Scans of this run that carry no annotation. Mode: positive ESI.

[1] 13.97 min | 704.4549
111.042 (1.2%)
119.084 (37.0%)
120.087 (14.7%)
121.091 (1.2%)
129.053 (2.2%)
135.079 (1.7%)
158.964 (1.5%)
226.951 (4.4%)
362.927 (1.4%)
569.380 (1.1%)
682.474 (1.2%)
683.478 (3.6%)
704.457 (100.0%)

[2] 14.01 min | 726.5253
111.042 (3.6%)
119.084 (100.0%)
120.088 (10.3%)
129.053 (8.6%)
135.079 (4.7%)
413.327 (4.6%)
547.399 (3.8%)
681.472 (11.9%)
682.473 (6.0%)
722.429 (3.6%)
726.528 (3.9%)

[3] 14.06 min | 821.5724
98.069 (5.1%)
112.085 (29.7%)
119.084 (57.1%)
120.087 (5.4%)
141.112 (100.0%)
142.115 (6.5%)
146.095 (3.8%)
679.456 (3.4%)
681.471 (15.1%)
682.475 (5.4%)
722.498 (14.6%)
723.503 (6.3%)

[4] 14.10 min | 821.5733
98.070 (5.0%)
112.085 (32.7%)
119.084 (55.7%)
120.087 (4.6%)
133.063 (3.2%)
141.112 (100.0%)
142.115 (7.1%)
146.095 (3.3%)
679.456 (3.7%)
681.471 (15.4%)
682.475 (7.9%)
722.498 (17.0%)
723.503 (7.3%)

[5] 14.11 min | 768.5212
259.141 (7.7%)
291.168 (14.7%)
329.242 (6.2%)
339.142 (5.9%)
385.246 (11.6%)
455.227 (22.4%)
512.346 (6.6%)
537.338 (16.4%)
538.340 (6.4%)
553.300 (7.2%)
653.425 (50.4%)
654.425 (19.5%)
703.458 (6.5%)
768.524 (100.0%)

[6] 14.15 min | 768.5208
176.067 (3.5%)
259.141 (4.0%)
291.168 (8.9%)
339.141 (3.7%)
385.246 (7.5%)
455.225 (13.8%)
500.345 (3.1%)
512.344 (4.3%)
537.340 (8.6%)
553.298 (3.9%)
653.424 (40.1%)
654.427 (14.1%)
670.450 (3.4%)
768.523 (100.0%)

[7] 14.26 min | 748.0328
119.084 (16.8%)
133.084 (51.4%)
158.965 (8.4%)
177.113 (20.8%)
188.103 (17.3%)
226.951 (45.4%)
265.963 (9.0%)
283.264 (11.0%)
413.267 (100.0%)
414.269 (23.2%)
603.536 (37.0%)
604.533 (13.8%)
709.379 (11.6%)
710.384 (8.1%)

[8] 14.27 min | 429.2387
95.085 (3.1%)
133.086 (3.1%)
135.116 (3.4%)
158.964 (83.8%)
184.889 (5.5%)
226.951 (100.0%)
227.957 (5.1%)
311.295 (3.8%)

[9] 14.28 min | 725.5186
119.083 (82.3%)
133.084 (100.0%)
158.963 (25.5%)
164.005 (22.8%)
166.090 (36.1%)
177.112 (75.7%)
188.102 (38.8%)
221.138 (40.0%)
226.952 (65.4%)
265.161 (27.4%)
685.427 (23.7%)
686.949 (22.6%)
717.002 (25.2%)
725.520 (89.1%)

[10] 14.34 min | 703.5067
119.085 (23.9%)
120.087 (10.2%)
133.084 (8.2%)
158.964 (15.0%)
177.113 (7.1%)
226.952 (100.0%)
294.940 (17.1%)
362.927 (49.0%)
430.913 (68.7%)
498.902 (15.9%)
561.491 (10.5%)
563.500 (12.2%)
566.887 (11.8%)
682.475 (14.0%)

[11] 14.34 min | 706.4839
133.085 (9.3%)
158.964 (20.8%)
177.113 (9.2%)
226.952 (100.0%)
227.955 (7.0%)
265.963 (5.0%)
362.927 (30.3%)
430.911 (15.3%)
561.488 (5.0%)
563.503 (8.3%)
642.427 (4.9%)
703.456 (52.2%)
703.538 (6.1%)
704.453 (14.5%)

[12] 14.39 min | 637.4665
119.084 (11.5%)
133.085 (15.1%)
158.964 (13.6%)
177.112 (11.1%)
188.102 (7.7%)
221.141 (7.4%)
226.951 (100.0%)
283.262 (7.0%)
294.938 (7.4%)
357.262 (12.3%)
362.927 (23.5%)
430.912 (14.3%)
628.956 (12.9%)
637.468 (21.2%)

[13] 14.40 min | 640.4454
119.084 (100.0%)
120.088 (13.0%)
133.083 (16.7%)
135.079 (24.0%)
177.113 (11.0%)
211.205 (49.6%)
226.952 (23.1%)
357.263 (60.8%)
473.326 (10.6%)
491.337 (45.3%)
492.342 (17.3%)
625.410 (23.1%)
637.468 (17.7%)
638.611 (12.5%)

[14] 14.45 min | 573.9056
133.085 (100.0%)
144.075 (22.4%)
166.091 (35.8%)
177.113 (51.4%)
221.138 (40.0%)
226.952 (30.3%)
232.129 (34.1%)
371.228 (22.8%)
562.915 (43.6%)
563.419 (29.7%)
565.396 (34.3%)
571.433 (37.2%)
571.930 (23.6%)
573.907 (65.2%)

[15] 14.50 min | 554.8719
129.987 (31.8%)
133.086 (48.9%)
144.078 (63.9%)
158.965 (83.5%)
166.091 (33.3%)
188.103 (43.1%)
216.923 (84.1%)
223.064 (22.9%)
226.950 (84.4%)
488.331 (33.6%)
550.627 (29.7%)
551.631 (33.3%)
552.570 (29.4%)
554.873 (100.0%)

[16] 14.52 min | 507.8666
133.085 (100.0%)
144.076 (46.3%)
166.091 (31.8%)
177.112 (44.9%)
188.101 (28.0%)
210.116 (28.9%)
221.139 (28.9%)
373.213 (51.7%)
373.716 (23.8%)
469.378 (95.2%)
496.875 (36.7%)
497.377 (28.3%)
499.355 (44.0%)
507.866 (61.4%)

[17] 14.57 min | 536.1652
129.986 (18.8%)
147.064 (45.1%)
149.044 (32.4%)
226.951 (12.9%)
265.962 (12.3%)
281.051 (100.0%)
282.052 (18.5%)
283.049 (14.8%)
299.061 (55.0%)
326.965 (13.0%)
341.017 (18.8%)
415.036 (25.1%)
416.037 (13.5%)
503.105 (15.7%)

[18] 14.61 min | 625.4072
119.084 (100.0%)
120.088 (10.9%)
133.063 (5.4%)
158.963 (4.2%)
216.924 (3.4%)
226.951 (5.4%)
439.203 (4.2%)
495.267 (11.3%)
496.269 (3.6%)
551.326 (11.5%)
552.333 (3.4%)
607.392 (9.2%)
608.393 (6.8%)

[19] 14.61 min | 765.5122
98.070 (4.5%)
112.085 (25.4%)
119.084 (35.1%)
141.112 (100.0%)
142.115 (7.0%)
226.952 (8.5%)
623.399 (3.1%)
625.410 (11.2%)
626.411 (4.9%)
666.437 (12.8%)
667.441 (5.3%)

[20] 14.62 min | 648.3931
107.964 (5.5%)
119.084 (66.1%)
120.087 (35.8%)
121.091 (4.7%)
129.987 (4.3%)
158.964 (8.4%)
164.920 (4.3%)
226.950 (22.2%)
242.926 (4.7%)
243.942 (5.0%)
311.292 (4.8%)
459.279 (5.3%)
627.414 (8.6%)
648.395 (100.0%)

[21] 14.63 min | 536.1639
129.987 (16.5%)
147.064 (41.0%)
149.044 (29.0%)
221.084 (11.5%)
226.951 (20.0%)
265.963 (14.2%)
281.051 (100.0%)
282.052 (27.0%)
283.047 (17.5%)
299.061 (49.5%)
300.063 (12.0%)
326.965 (11.7%)
415.037 (27.6%)
503.105 (17.6%)

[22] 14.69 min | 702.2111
119.084 (82.8%)
223.064 (46.3%)
226.951 (58.2%)
267.000 (17.2%)
281.052 (30.4%)
297.083 (16.9%)
341.017 (23.4%)
355.069 (100.0%)
356.070 (28.4%)
357.067 (19.1%)
362.926 (16.5%)
371.100 (52.4%)
429.090 (28.3%)
445.120 (17.9%)

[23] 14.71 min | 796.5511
158.962 (6.0%)
226.950 (13.0%)
291.169 (4.5%)
385.244 (8.2%)
455.226 (19.9%)
456.216 (6.9%)
512.341 (5.9%)
528.368 (5.4%)
537.339 (15.1%)
581.333 (4.1%)
647.558 (4.4%)
653.423 (45.0%)
654.427 (11.5%)
796.554 (100.0%)

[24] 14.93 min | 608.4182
129.985 (7.7%)
133.084 (2.7%)
158.964 (4.9%)
226.950 (11.2%)
239.146 (3.8%)
265.961 (10.6%)
355.069 (4.3%)
356.077 (2.3%)
401.934 (2.5%)
475.313 (5.2%)
531.381 (4.6%)
587.438 (4.6%)
605.424 (4.7%)
608.419 (100.0%)

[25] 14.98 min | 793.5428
98.069 (6.1%)
112.085 (28.9%)
119.084 (32.9%)
133.063 (9.9%)
141.112 (100.0%)
142.116 (6.7%)
239.237 (6.7%)
385.295 (4.3%)
517.351 (6.9%)
519.367 (4.3%)
560.395 (5.4%)
651.423 (8.0%)
694.466 (19.3%)
695.471 (9.4%)

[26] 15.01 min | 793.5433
98.070 (5.6%)
112.085 (27.1%)
119.084 (27.5%)
133.063 (9.1%)
141.112 (100.0%)
142.114 (5.1%)
239.236 (5.9%)
385.295 (4.7%)
517.351 (7.2%)
560.394 (5.3%)
651.425 (10.0%)
652.429 (4.3%)
694.467 (24.4%)
695.470 (10.1%)

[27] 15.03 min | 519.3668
95.083 (44.5%)
105.069 (27.8%)
107.967 (33.7%)
109.100 (27.5%)
111.042 (38.8%)
135.079 (43.6%)
158.964 (43.1%)
226.952 (97.7%)
239.237 (100.0%)
243.942 (50.0%)
318.158 (26.6%)
385.296 (44.3%)
515.442 (31.0%)
517.366 (46.1%)

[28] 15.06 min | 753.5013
101.069 (100.0%)
129.987 (8.0%)
147.064 (7.5%)
158.965 (7.7%)
221.084 (12.2%)
226.951 (24.4%)
281.050 (12.9%)
299.063 (8.3%)
341.016 (11.0%)
355.069 (8.2%)
415.036 (8.4%)
503.104 (9.2%)
619.526 (23.4%)
620.532 (6.8%)

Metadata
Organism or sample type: Xenorhabdus
Mass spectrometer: impact
Preparation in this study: Bacterial culture extracts analysed by UPLC-HRMS on a Bruker impact QTOF instrument.
Title: Xenorhabdus Photorhabdus GoetheUni
